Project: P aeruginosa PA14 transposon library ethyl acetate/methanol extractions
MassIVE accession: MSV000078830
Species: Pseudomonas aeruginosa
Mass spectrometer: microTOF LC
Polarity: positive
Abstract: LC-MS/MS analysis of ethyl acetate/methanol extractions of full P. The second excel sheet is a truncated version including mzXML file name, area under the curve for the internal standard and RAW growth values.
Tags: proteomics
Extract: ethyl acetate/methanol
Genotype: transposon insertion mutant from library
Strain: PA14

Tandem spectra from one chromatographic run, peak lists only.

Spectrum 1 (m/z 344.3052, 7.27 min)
peak_mz|Abund
105.041|23.3
146.061|24.0
160.119|25.6
189.084|23.3
202.106|23.3
230.153|20.9
259.177|23.3
260.204|14.7
272.194|25.6
274.216|22.5
279.925|30.2
314.243|16.3
315.249|20.1
328.261|100.0
329.269|70.5
330.261|18.6
331.281|23.3
341.286|17.8
342.248|38.0

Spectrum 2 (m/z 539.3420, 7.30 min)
peak_mz|Abund
83.084|12.5
127.100|12.9
258.152|10.0
441.217|32.8
442.204|5.5
497.280|100.0
498.288|17.0
498.868|7.0
499.395|7.0
516.315|10.0
536.378|8.5
537.402|11.4

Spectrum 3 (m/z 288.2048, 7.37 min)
peak_mz|Abund
132.041|17.7
159.060|39.4
174.050|14.1
175.064|75.3
176.073|17.1
184.073|17.1
186.058|83.5
188.068|21.8
189.085|15.9
200.073|21.2
203.078|17.7
265.050|24.1
270.180|11.8
286.189|100.0

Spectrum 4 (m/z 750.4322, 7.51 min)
peak_mz|Abund
251.143|7.1
305.227|5.8
315.056|7.8
329.114|5.3
333.056|6.5
449.146|5.1
488.189|5.1
506.196|4.6
522.968|5.1
653.325|6.2
655.298|6.5
693.331|6.2
707.212|4.4
709.381|100.0
710.383|28.3
711.382|28.1
712.395|14.7

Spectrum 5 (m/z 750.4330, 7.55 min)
peak_mz|Abund
442.268|4.7
484.083|3.3
631.429|8.3
640.257|3.8
653.308|4.0
677.325|3.5
693.353|20.2
695.351|4.0
709.376|100.0
709.647|4.5
710.381|41.4
711.381|54.0
712.373|13.8
727.517|4.3
747.533|4.2

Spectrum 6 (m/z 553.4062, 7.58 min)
peak_mz|Abund
263.199|18.9
298.338|4.2
312.164|5.6
313.175|100.0
314.182|43.0
315.212|9.4
315.381|8.0
354.202|11.6
496.401|5.8
530.643|5.6
550.623|26.0
551.403|8.0
551.617|15.4

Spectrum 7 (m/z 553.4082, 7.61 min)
peak_mz|Abund
122.097|4.5
263.205|4.3
312.174|6.1
313.179|100.0
314.180|24.7
315.184|3.5
509.853|4.7
550.615|20.6
551.621|11.6

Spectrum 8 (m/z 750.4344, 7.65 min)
peak_mz|Abund
487.171|3.9
632.391|3.4
653.299|6.8
687.027|3.3
693.338|10.1
695.337|4.6
709.370|100.0
710.381|27.1
711.371|18.2
712.389|8.5

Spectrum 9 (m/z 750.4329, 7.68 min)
peak_mz|Abund
161.135|6.0
162.140|6.0
215.111|8.6
257.075|6.3
260.171|5.8
265.191|5.5
333.072|6.3
354.335|5.0
387.215|7.9
402.379|5.8
489.172|5.8
503.214|5.8
617.511|6.3
631.400|7.1
653.279|8.9
693.341|33.3
695.346|6.3
709.086|6.3
709.374|100.0
710.391|36.4
711.367|88.7
712.366|14.9

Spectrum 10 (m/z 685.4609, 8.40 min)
peak_mz|Abund
251.052|37.5
325.264|58.9
346.225|37.5
385.143|48.2
427.912|41.1
431.254|48.2
439.206|33.9
441.244|44.7
495.260|41.1
496.270|100.0
497.264|94.6
525.537|39.3
544.422|35.7
664.435|51.8
665.461|76.8
670.442|46.4
672.279|42.9
683.455|60.7

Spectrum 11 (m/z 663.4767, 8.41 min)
peak_mz|Abund
148.117|8.3
188.077|5.2
307.117|13.5
327.078|10.6
363.181|6.7
383.142|26.4
384.150|12.2
439.201|49.5
440.209|29.8
495.258|100.0
496.274|41.5
497.276|15.0
551.327|71.2
551.566|3.9
552.333|37.6
553.355|7.0
607.387|46.1
608.395|19.2

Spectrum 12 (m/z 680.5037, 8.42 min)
peak_mz|Abund
147.118|10.4
327.075|13.3
383.139|24.2
384.143|9.1
439.196|89.6
440.194|8.6
495.265|100.0
496.278|25.4
527.965|8.1
551.328|95.1
552.336|20.3
553.336|17.0
607.386|54.8
608.389|36.8
609.401|10.9
610.396|4.0
655.299|10.4
663.443|25.9
663.597|4.7
664.467|20.7
677.433|4.7
678.391|5.7

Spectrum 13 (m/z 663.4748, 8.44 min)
peak_mz|Abund
199.091|4.1
252.049|4.1
307.098|5.9
327.084|4.7
383.137|35.5
383.870|3.3
384.139|11.1
439.203|67.3
440.209|16.3
442.138|3.3
492.850|3.3
494.904|3.0
495.266|100.0
496.269|16.9
497.275|3.5
551.328|71.2
552.332|16.1
578.278|4.5
594.733|4.1
607.388|33.4
608.400|13.3
609.393|4.2

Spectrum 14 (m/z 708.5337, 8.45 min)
peak_mz|Abund
255.150|4.2
307.087|4.2
328.076|6.4
383.151|24.1
439.199|98.4
440.200|27.9
495.267|92.5
496.265|58.2
497.265|15.0
551.327|95.6
552.335|62.2
553.334|7.3
607.388|100.0
608.398|30.3
608.711|5.3
609.388|13.9
663.457|52.9
664.456|13.9
665.476|6.9
666.460|4.4
676.933|5.3
706.978|7.3

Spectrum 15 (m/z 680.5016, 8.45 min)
peak_mz|Abund
251.043|4.5
307.124|4.9
320.329|3.7
321.208|6.3
327.084|11.8
328.076|3.4
363.175|4.7
383.139|23.1
384.154|6.4
439.205|49.7
440.212|14.6
495.264|100.0
496.267|31.0
497.270|4.3
551.333|76.5
552.335|25.9
553.358|4.6
578.370|5.1
607.392|96.0
608.400|32.9
663.462|39.6
664.462|5.7

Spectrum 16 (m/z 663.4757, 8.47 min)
peak_mz|Abund
177.088|3.2
251.042|3.8
283.122|4.2
327.073|13.4
363.163|3.8
383.141|44.6
384.138|6.3
387.850|3.5
420.246|4.0
439.203|66.1
439.914|4.3
440.210|18.7
441.203|4.3
495.267|100.0
496.267|29.3
497.276|4.8
551.329|82.5
552.331|39.0
553.315|7.9
607.389|32.0
608.393|12.8
614.431|4.2

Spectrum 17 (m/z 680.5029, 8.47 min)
peak_mz|Abund
383.139|27.6
384.142|4.6
439.198|64.6
440.202|18.1
441.209|3.4
495.265|100.0
496.266|30.6
497.266|4.6
534.503|3.4
551.331|69.8
552.329|30.8
553.333|9.3
607.391|76.6
608.396|32.9
609.387|9.5
663.452|36.3
664.465|18.2

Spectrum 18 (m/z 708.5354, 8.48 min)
peak_mz|Abund
251.052|7.2
307.119|11.2
308.114|8.6
323.163|7.2
327.082|5.6
383.139|11.4
384.128|5.8
439.200|51.6
440.214|13.5
445.090|6.7
495.261|100.0
496.275|41.4
513.291|6.3
551.324|71.4
552.330|25.8
553.352|10.9
607.396|80.9
608.391|38.8
609.397|6.3
663.449|56.5
664.461|25.6
687.486|7.2

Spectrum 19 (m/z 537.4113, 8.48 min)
peak_mz|Abund
227.197|77.4
263.183|100.0
369.214|64.5
370.279|83.9
377.216|90.3

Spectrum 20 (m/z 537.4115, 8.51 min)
peak_mz|Abund
369.199|100.0
369.285|86.9
422.823|95.6

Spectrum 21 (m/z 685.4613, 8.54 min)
peak_mz|Abund
354.794|32.7
384.135|35.4
385.146|35.4
439.212|29.2
440.202|100.0
441.201|22.1
496.273|65.5
497.269|84.9
498.283|23.9
552.327|77.0
553.347|40.7
554.317|23.9
592.464|35.4
607.382|24.8
608.382|37.2
609.402|34.5
610.409|23.9
625.860|23.0
630.909|29.2
665.473|65.5
670.083|38.9
680.735|31.0

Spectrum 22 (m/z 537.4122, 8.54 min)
peak_mz|Abund
369.195|100.0
534.540|80.0

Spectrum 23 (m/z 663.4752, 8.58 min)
peak_mz|Abund
147.118|3.2
251.045|6.5
307.110|7.8
327.069|12.4
363.173|3.3
377.105|3.2
383.141|32.8
384.144|10.7
439.203|43.1
440.213|15.3
442.215|3.2
495.266|100.0
496.269|34.4
518.983|3.8
551.329|98.3
552.326|25.7
553.343|6.2
607.392|40.3
608.391|10.7

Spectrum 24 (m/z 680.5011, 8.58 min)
peak_mz|Abund
212.159|8.1
270.147|7.5
327.071|7.7
328.075|13.0
364.172|5.8
381.039|5.4
383.143|21.7
439.200|47.0
440.210|20.3
495.265|100.0
496.268|17.6
551.324|61.5
552.322|27.7
553.336|14.9
582.192|11.2
607.389|49.3
607.641|6.4
608.400|23.8
609.389|7.9
663.469|17.6
664.460|12.4
665.445|7.9

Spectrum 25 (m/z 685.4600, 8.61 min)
peak_mz|Abund
326.276|56.8
439.193|67.6
440.218|64.9
441.199|62.2
496.303|48.7
497.268|70.3
551.321|94.6
552.339|54.1
553.345|94.6
608.374|54.1
610.425|73.0
657.864|100.0
665.445|51.4
672.511|51.4

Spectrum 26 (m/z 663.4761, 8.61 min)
peak_mz|Abund
251.050|5.7
307.109|7.6
327.078|9.3
328.072|5.2
383.143|44.3
384.118|3.2
439.203|43.1
440.211|10.8
495.267|100.0
496.267|21.5
497.276|5.6
551.329|73.8
552.333|21.4
607.395|20.2
608.400|16.4
609.392|3.1

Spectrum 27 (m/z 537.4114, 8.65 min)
peak_mz|Abund
115.020|43.4
142.935|41.5
369.210|100.0
371.200|51.0
535.816|64.2

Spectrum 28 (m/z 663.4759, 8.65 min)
peak_mz|Abund
147.111|8.5
307.112|6.7
308.120|3.9
327.075|20.7
335.132|3.9
383.140|25.1
384.147|8.5
439.205|57.3
440.214|4.9
441.219|4.0
494.662|3.7
495.265|100.0
496.268|31.3
497.260|12.3
551.330|58.5
552.331|29.5
553.323|6.3
554.372|3.6
577.312|4.0
607.392|47.3
608.391|17.7
625.717|5.1

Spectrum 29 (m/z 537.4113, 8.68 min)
peak_mz|Abund
161.032|31.0
222.086|33.8
290.060|33.8
369.206|100.0
370.199|25.3

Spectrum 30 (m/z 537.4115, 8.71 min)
peak_mz|Abund
116.034|54.0
233.962|62.1
357.150|100.0
369.205|83.8
534.777|40.5

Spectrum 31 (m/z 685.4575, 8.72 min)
peak_mz|Abund
186.115|100.0
345.798|48.8
547.474|46.5
608.378|46.5
